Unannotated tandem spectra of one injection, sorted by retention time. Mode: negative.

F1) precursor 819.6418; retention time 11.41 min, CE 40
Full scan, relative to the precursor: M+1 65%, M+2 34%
627.5211 (999), 759.6188 (515), 301.7883 (302), 501.0075 (207), 756.2446 (207), 75.8869 (172)

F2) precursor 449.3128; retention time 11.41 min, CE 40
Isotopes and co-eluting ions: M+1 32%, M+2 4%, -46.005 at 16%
301.7823 (999), 146.1151 (667), 108.9852 (640), 387.1463 (630), 77.0928 (582), 291.2585 (567), 87.1229 (554)

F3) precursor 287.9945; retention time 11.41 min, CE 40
59.0125 (999), 203.9729 (72), 227.9731 (68), 61.9870 (54), 203.2284 (51), 77.9370 (49), 56.0630 (48)

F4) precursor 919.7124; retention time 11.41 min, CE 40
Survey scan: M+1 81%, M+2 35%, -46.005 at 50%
741.6105 (999), 873.7066 (490), 301.7838 (410), 94.9578 (299), 328.0617 (272)

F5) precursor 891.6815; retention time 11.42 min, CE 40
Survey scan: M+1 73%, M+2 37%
301.7772 (999), 699.5624 (813), 831.6608 (644), 741.6104 (490), 301.8193 (395), 242.2017 (224), 177.2121 (222), 259.2226 (202), 74.8731 (198), 221.8248 (187)

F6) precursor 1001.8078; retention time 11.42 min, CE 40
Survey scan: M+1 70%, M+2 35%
941.7885 (999), 301.7849 (115), 462.4116 (84), 534.3923 (81)

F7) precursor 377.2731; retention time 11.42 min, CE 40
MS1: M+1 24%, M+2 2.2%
301.8010 (999), 94.7255 (872), 114.0478 (814), 151.9145 (799), 70.6421 (719), 99.7198 (710), 75.8080 (647)

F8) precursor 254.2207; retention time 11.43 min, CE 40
254.2208 (999), 208.0930 (70), 71.8762 (69), 58.9442 (67), 61.9872 (65), 155.0787 (64), 188.9680 (62), 145.9258 (61), 180.9536 (53)

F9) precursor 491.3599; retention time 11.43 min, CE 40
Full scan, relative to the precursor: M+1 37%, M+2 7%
301.7845 (999), 59.0126 (854), 53.9114 (746), 442.2502 (700), 243.0686 (647)

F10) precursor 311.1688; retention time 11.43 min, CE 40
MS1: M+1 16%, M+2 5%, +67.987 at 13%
311.1686 (999), 183.0114 (440), 184.0185 (45), 197.0285 (21), 79.9562 (18), 301.7849 (17), 216.0092 (15), 119.0489 (14), 170.0045 (14), 98.0233 (13), 257.1652 (10), 128.1631 (10), 186.0636 (9), 166.9138 (9)

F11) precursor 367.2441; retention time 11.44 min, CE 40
301.7928 (999), 61.9871 (735), 223.3686 (578), 301.6212 (555), 191.3058 (545), 57.8465 (466)

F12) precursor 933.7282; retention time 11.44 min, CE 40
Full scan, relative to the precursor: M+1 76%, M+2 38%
741.6088 (999), 873.7078 (301), 301.7890 (131), 887.5734 (88), 475.3003 (79), 890.6420 (76), 410.4976 (71), 135.8923 (68)

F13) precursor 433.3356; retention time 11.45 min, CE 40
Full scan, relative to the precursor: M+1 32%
59.0126 (999), 283.2653 (93), 301.7866 (91), 158.1943 (63)

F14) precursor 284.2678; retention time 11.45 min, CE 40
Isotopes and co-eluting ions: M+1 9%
284.2678 (999), 61.9872 (35), 53.9180 (26), 68.0481 (23)

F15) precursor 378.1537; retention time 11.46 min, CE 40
61.9871 (999), 221.1534 (482), 378.1541 (445), 220.1474 (359), 293.1776 (346), 236.1053 (342), 301.8029 (216), 193.1604 (151), 96.9593 (129), 303.8330 (107), 83.9347 (102), 59.0635 (97), 59.0412 (97), 50.9744 (88)

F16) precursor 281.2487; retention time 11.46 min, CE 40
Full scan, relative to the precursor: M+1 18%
281.2485 (999), 116.9715 (5)

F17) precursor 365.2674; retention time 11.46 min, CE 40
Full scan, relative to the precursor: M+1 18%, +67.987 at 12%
283.2639 (999), 365.2672 (285), 59.0126 (227), 297.1527 (152), 67.9209 (64)

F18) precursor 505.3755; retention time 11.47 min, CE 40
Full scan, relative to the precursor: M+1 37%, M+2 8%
59.0125 (999), 445.3526 (72), 301.7853 (22)

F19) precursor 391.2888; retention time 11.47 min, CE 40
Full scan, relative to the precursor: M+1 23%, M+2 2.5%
59.0126 (999), 301.7823 (23)

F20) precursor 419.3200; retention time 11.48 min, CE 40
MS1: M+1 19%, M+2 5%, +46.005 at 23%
59.0125 (999), 301.7865 (399), 337.2364 (281), 61.9870 (208), 255.2344 (190)

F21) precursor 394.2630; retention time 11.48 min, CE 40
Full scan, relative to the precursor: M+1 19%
61.9871 (999), 59.0126 (628), 312.1716 (352), 301.7900 (327), 309.1729 (249), 186.1954 (187), 326.1879 (175), 147.1621 (163), 268.8328 (162), 77.9259 (154)

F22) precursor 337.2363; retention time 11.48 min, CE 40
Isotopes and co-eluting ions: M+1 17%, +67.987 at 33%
255.2333 (999), 59.0125 (192), 337.2375 (170), 96.9589 (141), 301.7820 (90), 59.9853 (68), 113.1239 (64), 75.0386 (55)

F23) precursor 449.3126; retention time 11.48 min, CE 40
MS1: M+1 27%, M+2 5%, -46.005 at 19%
301.7963 (999), 262.3058 (569), 205.3199 (501), 312.4471 (486), 108.7562 (477), 71.1477 (462), 65.1908 (421)

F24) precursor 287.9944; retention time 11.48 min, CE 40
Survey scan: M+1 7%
59.0126 (999), 227.9718 (81), 203.9724 (64), 158.9382 (53), 69.9096 (35)

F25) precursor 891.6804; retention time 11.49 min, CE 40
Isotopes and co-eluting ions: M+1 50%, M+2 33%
699.5612 (999), 831.6569 (577), 301.7819 (514), 741.6097 (502), 643.8115 (287), 831.0457 (259), 815.9505 (259), 886.2128 (248)

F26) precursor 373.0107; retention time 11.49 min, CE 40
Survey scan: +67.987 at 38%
126.9999 (999), 59.0126 (908), 301.7797 (833), 141.0161 (548), 331.2671 (319), 61.9873 (299), 158.1190 (243), 89.9504 (207), 56.0862 (205), 368.3209 (203), 273.8600 (189), 177.0413 (180), 57.8892 (178), 254.2949 (178)

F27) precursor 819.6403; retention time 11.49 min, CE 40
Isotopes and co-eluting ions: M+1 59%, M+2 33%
627.5212 (999), 759.6195 (520), 301.8004 (203), 483.3311 (157), 652.6641 (155), 420.4180 (154), 119.1450 (149), 413.2314 (139), 197.2486 (137), 327.1372 (131), 306.1249 (130)

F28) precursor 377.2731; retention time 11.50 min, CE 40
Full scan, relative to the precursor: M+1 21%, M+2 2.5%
347.6761 (999), 99.9721 (914), 113.1492 (883), 287.9117 (861)

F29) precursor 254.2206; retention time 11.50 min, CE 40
254.2205 (999), 186.1134 (101), 208.0947 (78)

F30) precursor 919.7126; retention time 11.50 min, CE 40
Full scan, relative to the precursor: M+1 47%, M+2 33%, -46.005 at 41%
741.6098 (999), 451.7641 (194), 301.8086 (190), 745.4918 (184), 255.8218 (182), 468.6822 (170), 194.1354 (166)

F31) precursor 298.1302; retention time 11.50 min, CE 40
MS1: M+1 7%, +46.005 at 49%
184.0428 (999), 60.9738 (351), 166.0322 (192), 184.0151 (96), 183.0116 (75), 130.9718 (46), 147.0050 (45), 90.0848 (43)

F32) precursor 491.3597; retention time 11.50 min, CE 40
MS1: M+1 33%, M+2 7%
301.8040 (999), 51.7328 (703), 450.2714 (688), 289.2791 (639), 177.4160 (605), 84.3167 (547)

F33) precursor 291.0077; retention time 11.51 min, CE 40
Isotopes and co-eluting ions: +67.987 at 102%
59.0125 (999), 127.0000 (780), 141.0163 (455), 61.9872 (320), 79.9563 (232), 209.0798 (113), 80.9378 (75), 58.0829 (73), 61.9836 (66)

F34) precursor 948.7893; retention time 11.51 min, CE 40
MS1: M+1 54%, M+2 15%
301.7897 (999), 878.3854 (611), 345.6575 (599), 424.7184 (504)

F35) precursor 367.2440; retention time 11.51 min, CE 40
301.7849 (999), 61.9874 (713), 148.8389 (515), 200.7775 (446)

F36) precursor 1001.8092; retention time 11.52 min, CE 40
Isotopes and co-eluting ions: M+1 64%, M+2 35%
941.7850 (999), 301.8005 (133), 687.4897 (120), 228.1378 (74), 84.0347 (71)

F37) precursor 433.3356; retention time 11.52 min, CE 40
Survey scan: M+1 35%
59.0125 (999), 301.7917 (105), 351.2518 (59), 127.0005 (54), 117.1118 (49), 124.1553 (48), 341.2179 (46)

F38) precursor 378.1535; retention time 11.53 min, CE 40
61.9871 (999), 378.1527 (758), 221.1545 (671), 236.1052 (459), 220.1467 (365), 301.7802 (341), 293.1772 (228), 193.1599 (120), 360.1448 (99), 154.9654 (81), 343.3107 (75), 297.9520 (73)

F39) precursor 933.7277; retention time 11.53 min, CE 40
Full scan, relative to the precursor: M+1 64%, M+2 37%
741.6088 (999), 873.7057 (338), 301.7809 (120), 709.2760 (80), 602.0477 (69), 765.6180 (68), 211.0464 (66), 82.0235 (66)

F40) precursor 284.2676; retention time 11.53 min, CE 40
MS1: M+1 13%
284.2675 (999), 61.9872 (32), 217.0872 (26), 63.9469 (25), 252.7582 (25), 158.9150 (23), 117.0970 (23), 154.9960 (22), 121.0729 (20)

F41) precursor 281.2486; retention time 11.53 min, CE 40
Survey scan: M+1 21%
281.2485 (999), 281.3206 (9), 281.1570 (7)

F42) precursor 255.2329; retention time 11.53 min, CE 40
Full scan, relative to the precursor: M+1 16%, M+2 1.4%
255.2329 (999), 154.9466 (6)

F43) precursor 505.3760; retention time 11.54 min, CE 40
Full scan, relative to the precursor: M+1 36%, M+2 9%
59.0125 (999), 445.3541 (67), 331.2684 (26)

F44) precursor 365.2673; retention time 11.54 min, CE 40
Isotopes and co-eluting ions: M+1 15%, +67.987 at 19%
283.2637 (999), 365.2669 (270), 59.0127 (160), 297.1540 (79), 301.7924 (67), 161.9079 (59), 174.9765 (56), 50.0297 (52), 222.0009 (52), 203.9220 (52), 62.0785 (46)

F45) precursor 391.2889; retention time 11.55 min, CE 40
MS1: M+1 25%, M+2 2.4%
59.0126 (999)

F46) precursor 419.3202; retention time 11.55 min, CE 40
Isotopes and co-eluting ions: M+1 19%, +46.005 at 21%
59.0126 (999), 301.7950 (325), 337.2362 (203), 255.2325 (177), 403.4774 (160), 267.8117 (151)

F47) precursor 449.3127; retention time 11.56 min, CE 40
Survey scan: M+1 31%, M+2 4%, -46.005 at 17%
301.7884 (999), 403.6611 (656), 104.1364 (530), 217.1647 (513), 76.9653 (498)

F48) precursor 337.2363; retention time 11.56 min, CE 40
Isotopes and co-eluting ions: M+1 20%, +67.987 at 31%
255.2328 (999), 59.0126 (211), 337.2367 (209), 96.9587 (133), 301.7912 (118), 196.7675 (59), 295.1671 (59)

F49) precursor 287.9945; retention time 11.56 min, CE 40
59.0125 (999), 227.9732 (54), 203.9722 (54), 158.9388 (43), 195.0175 (32)

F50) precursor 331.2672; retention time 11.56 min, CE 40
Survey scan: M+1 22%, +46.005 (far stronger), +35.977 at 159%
331.2678 (999), 313.2568 (154), 295.2470 (143), 76.9690 (101), 301.7717 (61), 301.8090 (53), 60.9737 (52), 167.0342 (40), 112.9846 (40), 51.9143 (36)

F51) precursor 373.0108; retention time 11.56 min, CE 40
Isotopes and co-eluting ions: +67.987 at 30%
59.0126 (999), 141.0160 (971), 127.0004 (894), 301.7933 (404), 331.2682 (305), 183.9534 (226), 312.0935 (197), 61.0582 (184), 212.1889 (171)

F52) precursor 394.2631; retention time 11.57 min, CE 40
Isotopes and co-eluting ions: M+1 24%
61.9871 (999), 59.0126 (657), 312.1705 (390), 326.1844 (209), 73.9733 (154), 332.1224 (149)

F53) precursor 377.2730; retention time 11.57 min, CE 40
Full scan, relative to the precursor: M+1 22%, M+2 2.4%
301.7838 (999), 234.5601 (217), 331.8770 (199)

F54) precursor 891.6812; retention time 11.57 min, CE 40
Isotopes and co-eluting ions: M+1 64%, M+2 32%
301.8105 (999), 699.5602 (832), 741.6030 (730), 301.7685 (574), 831.6509 (394), 274.8440 (278), 734.3688 (252), 349.4203 (233)

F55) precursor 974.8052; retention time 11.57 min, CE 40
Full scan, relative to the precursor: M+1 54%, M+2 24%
220.1964 (999), 367.0774 (981), 301.7951 (978), 68.9708 (939), 85.9274 (873)

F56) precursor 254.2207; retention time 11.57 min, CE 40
254.2207 (999), 154.9467 (80), 197.1959 (64), 186.1117 (63), 166.8071 (61), 177.9141 (57)

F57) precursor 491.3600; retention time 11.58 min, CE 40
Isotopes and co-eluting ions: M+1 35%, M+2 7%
301.7962 (999), 298.8002 (808), 169.1787 (684), 75.8852 (575)

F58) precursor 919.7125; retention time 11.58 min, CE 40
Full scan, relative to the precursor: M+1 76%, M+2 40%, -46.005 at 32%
741.6110 (999), 301.7773 (834), 873.6975 (345), 337.0175 (257), 70.9330 (206), 323.2775 (200)

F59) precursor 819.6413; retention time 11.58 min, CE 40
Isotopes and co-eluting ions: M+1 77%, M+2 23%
627.5220 (999), 759.6125 (614), 301.7982 (331), 737.7310 (178), 608.1157 (174), 700.8090 (171)

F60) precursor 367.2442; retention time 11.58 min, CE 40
301.7917 (999), 59.0129 (729), 283.2636 (613), 196.1414 (570), 78.0861 (513)

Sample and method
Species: Homo sapiens
Mass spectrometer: Thermo Q Exactive HF hybrid Orbitrap
Time: 4 days
Strain: A549
Material: A549 cells
Treatment: mock infection (DMEM only)
Dataset: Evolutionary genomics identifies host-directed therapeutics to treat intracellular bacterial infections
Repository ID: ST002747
